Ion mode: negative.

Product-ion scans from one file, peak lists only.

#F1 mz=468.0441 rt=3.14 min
- 300.9964 ... 0.43
- 301.9982 ... 0.05
- 468.0458 ... 1.00

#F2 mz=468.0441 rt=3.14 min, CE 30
- 96.8624 ... 1.00
- 166.9963 ... 0.54

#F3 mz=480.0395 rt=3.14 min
- 469.0524 ... 1.00
- 470.0511 ... 0.13

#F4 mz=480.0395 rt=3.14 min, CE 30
- 96.8626 ... 0.16
- 125.0211 ... 0.37
- 169.0108 ... 1.00
- 480.0397 ... 0.30

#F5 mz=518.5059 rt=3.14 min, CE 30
- 96.8611 ... 0.61
- 495.5026 ... 1.00
- 504.5092 ... 0.69

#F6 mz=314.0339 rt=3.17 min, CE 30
- 73.0045 ... 0.10
- 85.0270 ... 0.12
- 96.8626 ... 0.10
- 113.0215 ... 0.14
- 151.0001 ... 0.25
- 169.0117 ... 0.13
- 301.0332 ... 1.00

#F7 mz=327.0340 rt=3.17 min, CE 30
- 71.0114 ... 0.11
- 85.0271 ... 0.10
- 96.8620 ... 0.11
- 113.0216 ... 0.17
- 169.0110 ... 0.15
- 175.0213 ... 0.08
- 327.0331 ... 1.00

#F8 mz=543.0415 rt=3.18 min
- 543.0422 ... 1.00

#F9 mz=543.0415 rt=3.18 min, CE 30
- 96.8622 ... 0.17
- 125.0211 ... 0.49
- 169.0107 ... 1.00
- 450.9911 ... 0.62
- 458.0309 ... 0.16
- 467.0344 ... 0.12
- 543.0385 ... 0.19

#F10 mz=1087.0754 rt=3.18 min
- 449.1999 ... 1.00
- 450.2025 ... 0.20
- 1087.0770 ... 0.73

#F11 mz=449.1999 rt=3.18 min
- 303.0493 ... 0.18
- 304.0529 ... 0.03
- 307.0428 ... 0.05
- 449.1999 ... 1.00

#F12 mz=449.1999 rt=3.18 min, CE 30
- 72.6624 ... 0.46
- 96.8598 ... 1.00
